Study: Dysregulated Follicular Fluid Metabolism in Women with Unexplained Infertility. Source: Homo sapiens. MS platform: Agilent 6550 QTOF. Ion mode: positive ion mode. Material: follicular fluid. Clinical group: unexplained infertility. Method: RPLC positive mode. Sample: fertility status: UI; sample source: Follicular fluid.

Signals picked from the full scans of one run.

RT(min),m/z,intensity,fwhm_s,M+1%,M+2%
5.36,407.1832,1.2e4,15,-,-
5.36,178.1195,1.2e4,69,-,-
5.36,778.0725,1.1e4,22,42,30
5.36,290.1369,9.7e3,28,-,-
5.36,579.2658,9.4e3,37,-,-
5.36,305.2065,9.4e3,18,-,-
5.36,388.2625,7.8e3,11,-,-
5.36,317.1678,6.9e3,22,-,-
5.36,633.2632,6.7e3,22,43,40
5.36,491.2004,6.2e3,20,44,-
5.36,226.1762,5.9e3,22,-,-
5.36,155.1043,4.8e3,44,-,-
5.36,139.0725,4.0e3,84,-,-
5.36,307.1466,3.5e3,25,-,-
5.36,595.2701,3.5e3,26,-,-
5.36,313.1496,2.8e3,29,-,-
5.36,211.1310,2.5e3,22,-,-
5.36,281.1680,2.5e3,26,-,-
5.36,180.1032,2.3e3,17,-,-
5.36,161.0931,2.0e3,85,-,-
5.36,269.1699,1.5e3,18,-,-
5.36,202.0390,1.2e3,62,-,-
5.44,613.2817,1.3e4,26,35,-
5.44,179.1030,1.2e4,37,-,-
5.44,354.1289,1.0e4,32,27,-
5.44,533.2987,5.5e3,17,33,-
5.44,333.1463,4.7e3,15,-,-
5.44,216.1193,4.4e3,17,-,-
5.44,611.3008,3.9e3,45,34,-
5.44,522.2054,3.9e3,38,-,-
5.44,363.6531,2.8e3,33,-,-
5.44,725.2959,2.7e3,30,-,-
5.44,302.2260,2.2e3,25,-,-
5.49,346.1934,2.0e4,9,-,-
5.49,123.1143,9.1e3,65,-,-
5.49,304.2063,8.2e3,9,-,-
5.49,365.1500,8.0e3,12,-,-
5.49,167.1035,7.9e3,21,-,-
5.49,259.1610,7.7e3,9,-,-
5.49,149.0931,7.5e3,21,-,-
5.49,121.0988,5.9e3,36,-,-
5.49,275.1220,4.6e3,79,-,-
5.49,358.1937,4.3e3,12,-,-
5.49,139.1093,3.5e3,117,-,-
5.49,205.1185,3.3e3,69,-,-
5.49,177.1233,3.1e3,144,-,-
5.49,121.0259,2.5e3,67,-,-
5.53,190.0828,2.6e4,25,-,-
5.53,362.1116,2.6e4,13,-,-
5.53,302.1909,2.3e4,16,-,-
5.53,369.0653,2.0e4,13,-,-
5.53,333.1826,1.7e4,16,-,-
5.53,347.0835,1.4e4,13,-,-
5.53,102.0895,8.7e3,21,-,-
5.53,418.2571,7.4e3,16,-,-
5.53,183.0763,6.6e3,21,-,-
5.53,424.2991,6.3e3,12,-,-
5.53,343.0056,4.4e3,13,-,-
5.53,249.1181,3.0e3,12,-,-
5.53,169.1197,2.8e3,28,-,-
5.53,283.1280,2.1e3,17,-,-
5.53,203.0488,2.1e3,12,-,-
5.60,222.0647,2.4e4,20,25,-
5.60,165.0667,2.2e4,23,-,-
5.60,367.0670,2.0e4,13,-,-
5.60,338.0492,1.5e4,13,-,-
5.60,209.0550,1.4e4,31,15,-
5.60,195.0980,1.3e4,45,-,-
5.60,336.0519,1.0e4,13,-,-
5.60,191.0837,9.8e3,26,-,-
5.60,284.0993,8.1e3,20,-,-
5.60,260.1821,8.0e3,17,-,-
5.60,278.2070,7.6e3,20,-,-
5.60,267.0960,6.4e3,23,-,-
5.60,179.0797,6.3e3,30,-,-
5.60,194.0691,6.2e3,20,-,-
5.60,205.0609,6.0e3,20,-,-
5.60,235.0714,5.8e3,20,-,-
5.60,221.0561,5.7e3,20,-,-
5.60,209.0921,5.7e3,26,-,-
5.60,166.0734,5.4e3,20,-,-
5.60,178.0767,5.2e3,18,-,-
5.60,189.0671,4.4e3,23,-,-
5.60,219.0769,4.4e3,20,-,-
5.60,233.0562,3.9e3,20,-,-
5.60,267.0610,3.8e3,20,-,-
5.60,251.0660,3.8e3,17,-,-
5.60,149.0576,3.6e3,107,-,-
5.60,193.0614,3.3e3,20,-,-
5.60,247.0717,2.9e3,17,-,-
5.60,139.0510,2.8e3,33,-,-
5.60,250.0581,2.4e3,14,-,-
5.60,147.0628,2.1e3,13,-,-
5.60,308.7573,1.7e3,80,-,-
5.65,220.0848,2.3e4,14,-,-
5.65,380.0001,1.6e4,14,-,-
5.65,179.0618,1.5e4,20,11,27
5.65,383.9965,1.4e4,14,-,-
5.65,460.2472,1.2e4,17,26,-
5.65,167.0677,1.1e4,63,-,-
5.65,207.0752,7.6e3,23,-,-
5.65,153.0661,4.5e3,28,-,-
5.65,624.2640,4.4e3,14,-,-
5.65,239.0681,4.3e3,20,-,-
5.65,507.2432,4.3e3,23,-,-
5.65,168.0486,2.6e3,98,-,-
5.65,208.0835,2.5e3,17,-,-
5.71,409.1564,2.0e4,41,27,-
5.71,362.2352,1.7e4,17,-,-
5.71,310.1964,1.3e4,27,-,-
5.71,385.3114,1.1e4,11,-,-
5.71,358.2375,9.9e3,17,-,-
5.71,198.1816,9.7e3,14,-,-
5.71,322.2435,8.5e3,11,-,-
5.71,535.2209,6.9e3,56,-,-
5.71,530.2727,6.0e3,13,-,-
5.71,172.1661,5.4e3,34,-,-
5.71,299.2137,5.3e3,17,-,-
5.71,250.1697,4.0e3,17,-,-
5.71,499.3299,3.7e3,20,-,-
5.71,425.1302,3.6e3,23,-,-
5.71,323.1734,3.6e3,48,-,-
5.71,153.1244,3.1e3,63,-,-
5.71,295.0928,3.1e3,14,-,-
5.71,300.1756,2.7e3,24,-,-
5.71,450.2232,2.4e3,17,-,-
5.71,309.1640,2.0e3,38,-,-
5.71,129.0652,1.9e3,14,-,-
5.77,585.3659,2.6e4,23,33,-
5.77,334.1723,2.4e4,13,19,32
5.77,418.2160,2.4e4,30,30,-
5.77,251.1233,1.8e4,34,18,-
5.77,293.1840,1.3e4,23,37,-
5.77,267.1179,1.1e4,44,-,-
5.77,121.0626,1.1e4,44,-,-
5.77,331.2043,9.4e3,13,-,-
5.77,281.0983,6.0e3,50,-,-
5.77,322.1747,5.8e3,30,-,-
5.77,376.1259,4.9e3,26,-,-
5.77,309.2212,3.1e3,13,-,-
5.77,291.1329,2.8e3,120,-,-
5.77,268.1136,2.8e3,20,-,-
5.77,458.2286,2.6e3,36,-,-
5.77,466.2158,2.2e3,33,-,-
5.83,106.0841,2.4e4,13,-,-
5.83,486.2838,1.8e4,17,-,-
5.83,237.1070,1.6e4,23,-,-
5.83,368.0811,1.4e4,33,25,-
5.83,360.2322,1.3e4,23,-,-
5.83,347.1608,1.3e4,27,-,-
5.83,333.1620,1.2e4,29,-,-
5.83,218.1500,1.1e4,17,-,-
5.83,444.2422,7.5e3,26,31,-
5.83,361.1773,5.4e3,13,-,-
5.83,191.1023,4.9e3,50,-,-
5.83,290.2276,4.4e3,17,-,-
5.83,183.1343,3.1e3,27,-,-
5.83,298.6400,1.9e3,38,-,-
5.83,211.0726,1.9e3,30,-,-
5.87,209.1136,2.2e4,27,15,-
5.87,338.1286,1.8e4,13,-,-
5.87,390.2190,1.3e4,13,-,-
5.87,255.1183,1.1e4,27,-,-
5.87,377.2082,9.8e3,19,-,-
5.87,312.2095,8.0e3,26,-,-
5.87,228.1914,3.8e3,36,-,-
5.87,349.1522,3.2e3,26,-,-
5.87,207.1340,2.6e3,49,-,-
5.87,273.1057,2.4e3,56,-,-
5.87,135.0465,2.1e3,36,-,-
5.87,253.1386,1.9e3,17,-,-
5.93,356.2370,2.2e4,23,23,-
5.93,384.0741,1.3e4,19,-,-
5.93,122.0943,1.1e4,23,-,-
5.93,411.0932,9.6e3,12,-,-
5.93,413.0909,9.0e3,12,-,-
5.93,389.1109,8.6e3,12,-,-
5.93,462.2840,8.4e3,12,-,-
5.93,209.1495,6.8e3,68,-,-
5.93,387.0306,6.7e3,12,-,-
5.93,605.2552,6.3e3,23,45,-
5.93,177.0842,6.3e3,16,-,-
5.93,790.0872,6.2e3,26,44,58
5.93,326.1682,5.5e3,12,-,-
5.93,297.6332,5.1e3,49,-,-
5.93,385.0324,4.9e3,12,-,-
5.93,410.1064,4.9e3,12,-,-
5.93,244.2229,4.8e3,22,-,-
5.93,370.1526,4.0e3,16,-,-
5.93,788.0918,3.9e3,39,-,-
5.93,181.1189,3.8e3,40,-,-
5.93,384.1731,3.7e3,34,-,-
5.93,653.2770,3.6e3,23,-,-
5.93,536.2162,3.5e3,53,-,-
5.93,193.1540,2.6e3,62,-,-
5.93,808.0984,2.6e3,12,-,-
5.93,128.0212,2.5e3,76,-,-
5.93,167.1398,2.3e3,19,-,-
5.99,305.1472,2.3e4,26,40,-
5.99,296.1417,1.9e4,19,38,-
